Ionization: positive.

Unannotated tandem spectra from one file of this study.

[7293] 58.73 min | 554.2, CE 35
# S [above 30% of base peak]
420.4 491.5 542.6 545.1
# M [5-30%]
170.9 227.2 316.3 325.1 353.2 355.4 406.4 411.1 411.9 413.5 440.1 467.3 475.6 484.3 485.3 486.1 493.1 494.1 497.7 508.9 509.8 510.7 512.2 534.3 535.7 536.6 537.4 538.5 539.3 541.8 543.9 546.2

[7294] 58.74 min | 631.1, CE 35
# S [above 30% of base peak]
543.1 555.5 574.9 586.4 610.8 612.3 613.5 615.3 616.9 618.6 619.8 620.7 621.8
# M [5-30%]
353.1 460.3 461.7 497.7 502.4 518.1 537.2 541.6 557.3 558.6 559.6 562.1 568.4 570.5 572.7 575.6 587.7 588.9 590.1 616.0 617.6 622.8 631.1

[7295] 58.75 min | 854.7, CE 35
# S [above 30% of base peak]
558.3 610.5 697.5 726.2 782.8 836.7
# M [5-30%]
409.4 411.4 496.4 540.4 541.4 553.5 559.4 576.4 609.9 611.5 627.5 645.4 646.5 663.3 679.6 688.8 698.5 714.4 715.5 717.3 732.5 733.5 771.5 773.9 789.5 790.6 837.7 838.8 844.6 845.8

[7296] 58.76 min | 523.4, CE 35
# S [above 30% of base peak]
446.6 448.8 451.0 451.9 456.0 463.5 478.5 480.0 496.7 505.1 506.4 510.7 511.7 512.6 513.8 514.6
# M [5-30%]
379.9 382.9 392.5 409.1 414.3 437.1 440.6 444.4 447.4 449.9 458.2 459.2 461.4 466.2 467.2 479.2 481.1 503.0 507.2 508.7

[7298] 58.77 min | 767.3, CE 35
# S [above 30% of base peak]
468.3 475.5 485.4 672.8 681.5 748.8
# M [5-30%]
240.2 260.2 315.2 353.3 354.3 355.3 371.0 388.4 422.4 439.2 440.3 450.4 457.4 467.3 476.4 486.4 524.6 572.4 573.3 581.7 628.9 629.7 638.2 675.5 676.5 682.2 693.6 694.4 749.6 757.5

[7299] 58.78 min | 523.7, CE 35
# S [above 30% of base peak]
447.2 456.1 479.9 505.3 506.2 507.3 511.6 512.5 513.7
# M [5-30%]
329.6 330.2 382.6 408.7 433.1 438.3 439.4 447.8 448.9 450.0 452.0 460.0 461.1 462.4 464.2 465.2 465.9 466.9 480.9 481.9 497.7 503.6 508.3 514.5 515.5 519.2 523.9

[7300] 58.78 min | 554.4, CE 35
# S [above 30% of base peak]
420.4 491.5 542.0 542.8 544.2 545.3
# M [5-30%]
171.0 227.1 316.3 325.2 353.1 355.2 406.4 411.6 413.6 422.4 430.8 467.4 468.3 475.5 480.9 484.5 486.2 490.3 492.4 493.4 497.3 510.2 512.3 533.7 535.8 536.5 537.5 538.7 539.6 546.2

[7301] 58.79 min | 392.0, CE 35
# S [above 30% of base peak]
302.7 303.9 319.9 320.8 346.8 347.8 365.8 368.9 374.4 379.9 381.0 383.0 383.6 387.0 388.7 392.0
# M [5-30%]
301.4 312.2 318.2 329.9 334.9 336.5 348.8 362.3 363.6 364.2 366.9 370.9 371.7 373.3 375.2 376.5 377.4 382.1 384.7 385.8

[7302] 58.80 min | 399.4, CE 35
# S [above 30% of base peak]
325.4 326.9 335.2 341.8 343.0 344.0 354.2 354.9 355.9 361.2 364.3 370.9 373.8 381.1 382.2 383.4 384.7 385.5 386.7 388.7 389.8 390.9 393.0 399.7
# M [5-30%]
243.1 270.2 286.2 319.1 340.3 344.9 356.7 358.0 379.9 387.7 393.7 394.9

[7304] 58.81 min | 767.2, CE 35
# S [above 30% of base peak]
475.4 485.3 581.8 672.7 681.6 748.6 749.2
# M [5-30%]
240.2 260.2 308.4 315.2 325.1 353.2 354.2 355.3 371.3 388.4 422.3 440.3 450.3 457.3 467.3 468.3 476.4 486.4 515.6 524.4 572.3 573.2 629.0 638.1 675.5 676.5 693.5 694.5 757.5

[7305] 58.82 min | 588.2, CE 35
# S [above 30% of base peak]
571.9 576.0
# M [5-30%]
523.7 527.3 544.1 568.1 569.2 570.1 571.0 573.1 577.9
# W [below 5%]
460.6 496.0 504.7 517.9 518.8 519.7 520.6 522.6 525.1 528.2 529.7 531.5 545.5 548.1 564.2 567.4 579.1 581.0

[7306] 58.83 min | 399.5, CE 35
# S [above 30% of base peak]
326.8 328.2 333.9 341.9 342.8 343.7 344.6 354.9 356.1 357.1 358.2 362.4 373.0 373.8 379.0 381.2 382.1 383.3 384.6 387.2 388.0 389.0 389.9 390.7 391.6 393.4 394.5 395.8 396.7
# M [5-30%]
270.2 273.0 334.8 338.5 340.6 363.6 370.8

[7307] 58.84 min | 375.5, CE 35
# S [above 30% of base peak]
246.8 264.7 316.8 318.9 330.2 331.0 331.9 333.1 346.8 348.7 351.5 357.0 358.0 364.7 365.9 375.8
# M [5-30%]
232.7 247.9 250.4 300.2 301.0 303.9 305.0 309.3 311.2 320.9 333.9 334.9 347.6 349.7 360.1 361.0 362.6 363.3 366.9 372.4

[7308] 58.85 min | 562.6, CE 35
# S [above 30% of base peak]
350.8 544.3 545.4 547.5 550.4 552.5 553.6
# M [5-30%]
355.3 406.3 411.7 414.8 420.3 423.4 472.0 475.3 478.1 482.2 483.8 484.4 489.7 495.6 497.3 498.4 499.2 501.7 503.7 504.5 517.4 518.3 519.2 536.0 542.4 543.5 546.6 548.4 551.2

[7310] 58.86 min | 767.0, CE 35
# S [above 30% of base peak]
467.3 475.5 485.4 581.6 672.7 681.4 748.8
# M [5-30%]
240.2 260.2 315.2 325.2 353.2 354.2 371.2 388.4 422.3 440.4 450.3 457.5 468.3 476.4 486.4 524.6 572.4 573.3 628.9 638.1 675.5 676.5 680.8 682.0 692.8 693.6 694.5 749.6 757.5

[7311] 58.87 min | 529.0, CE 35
# S [above 30% of base peak]
447.1 517.1 519.2
# M [5-30%]
216.0 260.2 383.5 394.7 403.0 420.8 437.9 447.9 455.4 456.4 457.3 458.5 460.8 461.6 464.7 465.6 466.7 467.7 468.9 469.7 484.5 485.2 486.0 508.6 509.7 510.6 511.5 512.6 513.7 514.6 516.2 518.3 520.2

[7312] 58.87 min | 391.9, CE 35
# S [above 30% of base peak]
284.8 302.9 304.0 319.9 346.9 347.9 365.8 374.2 376.7 382.0 382.7 383.4 391.8
# M [5-30%]
250.2 307.5 317.9 318.8 320.7 321.9 327.6 330.7 336.0 349.0 353.7 364.1 365.0 366.8 372.9 375.6 377.8 380.0 380.7 384.6 385.4 389.1 389.8

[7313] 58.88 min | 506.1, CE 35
# S [above 30% of base peak]
420.3 488.2 490.3 494.0 496.6
# M [5-30%]
170.9 330.2 349.9 353.2 355.3 362.9 394.4 417.2 422.5 431.9 433.9 434.7 439.4 440.5 442.2 443.1 447.0 449.0 449.8 461.6 462.6 480.0 485.4 486.3 487.4 489.3 491.4 492.8 495.4 497.6 505.8

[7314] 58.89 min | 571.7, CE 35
# S [above 30% of base peak]
511.2 512.4 527.6 553.3 554.2 555.3 556.2 559.4 560.2 561.4 562.3
# M [5-30%]
447.1 460.0 479.4 480.7 481.8 485.5 496.9 497.9 499.8 501.0 504.3 506.6 507.8 510.2 514.0 515.1 517.2 528.4 529.5 530.5 546.7 551.5 552.6 557.3 571.6

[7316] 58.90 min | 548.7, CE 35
# S [above 30% of base peak]
475.5 483.5 484.3 508.4 530.6 531.3 532.4 533.8 536.3 537.1 538.2 539.3 540.1
# M [5-30%]
227.2 355.2 406.2 419.5 420.5 428.5 469.2 474.1 474.9 476.4 479.5 482.3 485.4 487.8 488.7 489.5 490.5 504.1 505.8 506.5 507.3 528.6 533.1

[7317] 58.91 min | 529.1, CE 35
# S [above 30% of base peak]
447.0 469.5 485.1 513.3 516.9 517.6 519.3
# M [5-30%]
170.8 216.2 260.3 329.2 382.8 388.5 438.0 441.0 447.9 455.7 456.4 457.4 458.3 459.7 463.2 465.5 467.0 468.3 486.2 487.8 508.4 509.6 510.6 511.5 512.3 514.5 515.6 520.2 529.0

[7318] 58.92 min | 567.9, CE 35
# S [above 30% of base peak]
508.7 524.6 549.4 550.4 551.5 552.2 555.6 556.7 557.5 558.4 559.2
# M [5-30%]
335.0 411.2 445.4 454.3 476.6 477.7 479.1 480.8 493.9 494.9 495.8 503.0 504.6 507.2 510.0 511.0 511.8 523.8 525.7 539.6 540.8 541.6 548.5 553.5 554.6

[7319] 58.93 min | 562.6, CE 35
# S [above 30% of base peak]
518.1 519.5 545.1 546.7 547.8 549.8 550.5 551.6 552.9 553.9
# M [5-30%]
350.7 406.2 411.8 420.4 423.4 434.4 470.2 472.4 475.2 480.8 484.3 485.8 487.6 489.0 492.7 497.9 499.3 501.6 503.9 520.6 521.5 536.5 543.7 544.4 552.2 556.0

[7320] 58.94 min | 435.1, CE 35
# S [above 30% of base peak]
362.4 363.0 364.8 378.5 379.5 380.7 390.1 390.9 391.9 408.8 416.5 417.4 419.6 425.8 426.9
# M [5-30%]
321.2 345.0 347.9 361.7 364.2 365.9 375.2 393.0 394.1 406.9 408.0 409.8 415.5 418.3 421.7 422.8 423.7 427.6 428.4 429.2 435.1

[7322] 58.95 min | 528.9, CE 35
# S [above 30% of base peak]
447.0 469.5 485.1 513.1 514.4 517.1 519.0
# M [5-30%]
216.1 260.1 329.3 382.6 437.7 438.5 446.3 447.8 454.3 455.2 456.1 457.1 458.3 460.7 462.6 464.6 465.4 466.7 467.9 471.9 484.1 486.3 508.5 509.4 510.4 511.3 512.3 516.4 520.1

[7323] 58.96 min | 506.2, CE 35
# S [above 30% of base peak]
488.3 490.1 493.7 494.5 496.5 497.5
# M [5-30%]
171.0 330.4 363.0 371.3 379.1 395.6 416.0 418.2 419.2 422.2 433.9 434.9 435.8 437.4 441.7 443.0 444.3 445.6 448.1 461.5 462.2 462.8 464.3 485.4 486.2 487.5 491.2 491.9 495.7 499.5

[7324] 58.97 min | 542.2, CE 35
# S [above 30% of base peak]
356.4 525.6 526.5 527.1 529.4 530.3 531.5 532.4
# M [5-30%]
429.4 455.2 455.9 467.0 468.0 468.9 470.1 474.0 475.1 476.1 477.3 478.5 480.2 481.3 482.3 483.1 483.9 498.0 499.1 500.1 501.2 516.6 522.7 523.5 524.4 528.1 533.2 534.3

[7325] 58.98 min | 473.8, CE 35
# S [above 30% of base peak]
345.4 391.3 401.9 418.0 429.0 429.8 431.1 432.5 455.2 456.1 457.9 458.9 460.9 461.8 462.9 464.1 464.9 469.9 473.9
# M [5-30%]
347.0 384.1 387.8 401.2 402.8 407.0 408.8 409.7 411.4 414.8 419.1 434.7 448.7 456.9 459.9 465.9 468.5

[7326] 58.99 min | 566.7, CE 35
# S [above 30% of base peak]
550.4 554.6 556.3 557.5
# M [5-30%]
315.3 408.5 420.3 421.3 423.0 439.0 452.3 482.7 491.6 492.5 497.7 498.5 500.2 501.1 502.2 503.5 505.4 506.3 507.6 509.3 522.4 523.3 524.1 525.1 546.6 548.1 549.0 551.3 552.1 553.7 558.4 566.9

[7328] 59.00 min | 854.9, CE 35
# S [above 30% of base peak]
558.4 610.5 697.5 726.3 732.4 782.8 837.0
# M [5-30%]
409.1 411.4 484.2 496.4 540.5 553.3 559.3 576.3 611.4 627.4 628.5 645.4 698.5 714.5 715.5 717.1 718.4 733.6 773.9 788.7 789.6 790.6 810.2 811.5 836.3 837.6 842.3 844.6 845.7

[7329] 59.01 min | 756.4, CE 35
# S [above 30% of base peak]
662.5 670.9 683.7 687.5 692.7 711.6 737.9 738.8 741.0 744.6 747.0 748.3
# M [5-30%]
308.5 416.8 424.2 450.3 513.8 569.4 571.3 626.4 628.0 669.0 671.5 676.8 680.4 681.6 685.5 688.6 691.7 693.5 695.8 712.4 713.5 740.1 747.7 756.4

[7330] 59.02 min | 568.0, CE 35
# S [above 30% of base peak]
508.6 549.4 555.8 557.6 558.6
# M [5-30%]
315.4 335.1 343.3 355.1 385.1 411.2 454.3 481.0 486.8 493.7 495.0 495.7 496.9 499.7 502.1 503.7 507.2 509.6 523.6 524.6 525.8 527.3 541.4 542.4 550.4 551.7 553.0 554.3 556.7 559.5 561.5

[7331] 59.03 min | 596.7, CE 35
# S [above 30% of base peak]
522.8 524.5 531.9 552.2 552.9 576.8 578.5 580.7 583.7 584.5 586.7 587.4 588.2
# M [5-30%]
467.6 469.3 506.0 507.0 509.0 509.9 513.2 516.2 525.5 533.3 534.4 535.5 536.7 537.9 539.4 540.9 551.0 554.2 555.2 570.7 579.4 582.0 585.7

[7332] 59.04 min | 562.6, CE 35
# S [above 30% of base peak]
518.5 544.0 545.0 546.4 547.2 550.4 552.1 553.6
# M [5-30%]
350.9 435.1 451.3 474.6 475.6 478.2 481.6 487.3 488.1 489.1 491.8 494.1 496.5 498.4 505.2 506.4 507.7 517.4 519.3 520.2 521.4 536.5 542.0 548.3 551.0 552.8 554.5 556.3

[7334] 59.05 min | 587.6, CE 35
# S [above 30% of base peak]
572.0 575.9
# M [5-30%]
517.8 523.9 526.6 527.8 529.1 543.0 544.1 545.0 567.7 569.0 570.1 570.9 573.5 574.9 577.3 577.9 578.7 579.9 583.3
# W [below 5%]
459.6 478.8 495.7 499.6 513.9 515.0 516.1 516.9 519.1 525.5 530.7 546.5 581.1 584.1 587.8

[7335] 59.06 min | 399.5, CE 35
# S [above 30% of base peak]
271.9 329.4 333.2 341.8 342.9 343.8 354.9 356.0 357.1 372.1 375.9 380.9 382.1 385.0 387.7 389.8 390.5 393.6 399.7
# M [5-30%]
289.8 324.9 325.9 327.1 335.3 339.0 353.8 359.8 373.0 373.9 379.8 383.2 384.0 392.7 394.6 395.5 396.3

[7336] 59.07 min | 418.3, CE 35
# S [above 30% of base peak]
361.3 374.0 374.9 376.4 392.0 393.8 400.2 401.2 403.5 408.5 409.6 411.6 412.7 418.1
# M [5-30%]
209.0 344.1 345.6 346.7 348.8 355.0 356.7 359.1 359.8 362.9 364.1 372.9 377.4 379.8 390.2 392.8 394.6 402.0 405.2 406.3 407.4 410.6

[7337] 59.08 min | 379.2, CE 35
# S [above 30% of base peak]
291.8 307.8 334.8 335.8 361.2
# M [5-30%]
217.8 291.0 305.9 306.8 308.8 309.7 322.2 323.1 324.1 325.1 325.9 333.8 337.1 339.9 351.0 351.7 352.7 353.4 359.1 360.2 362.3 364.1 364.9 366.5 367.5 368.7 369.9 372.9 373.9 375.0 376.0

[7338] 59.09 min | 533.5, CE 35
# S [above 30% of base peak]
489.1 491.9 515.2 516.4 517.5 522.9 524.0 524.7
# M [5-30%]
418.9 439.7 445.8 454.9 462.3 463.7 465.5 466.6 468.3 469.5 470.6 472.5 473.5 474.7 475.7 477.3 488.3 489.9 490.8 513.2 518.3 519.0 520.2 521.2 522.0 525.4 526.7 533.7

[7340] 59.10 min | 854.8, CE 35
# S [above 30% of base peak]
558.3 610.5 697.5 698.4 725.9 726.5 782.9 836.8
# M [5-30%]
262.1 409.4 411.3 496.3 540.3 541.4 553.4 554.3 559.5 609.7 611.5 627.4 628.4 645.4 646.5 663.4 669.1 714.4 717.2 732.5 733.3 772.2 773.7 789.6 810.3 837.7 844.5 845.6
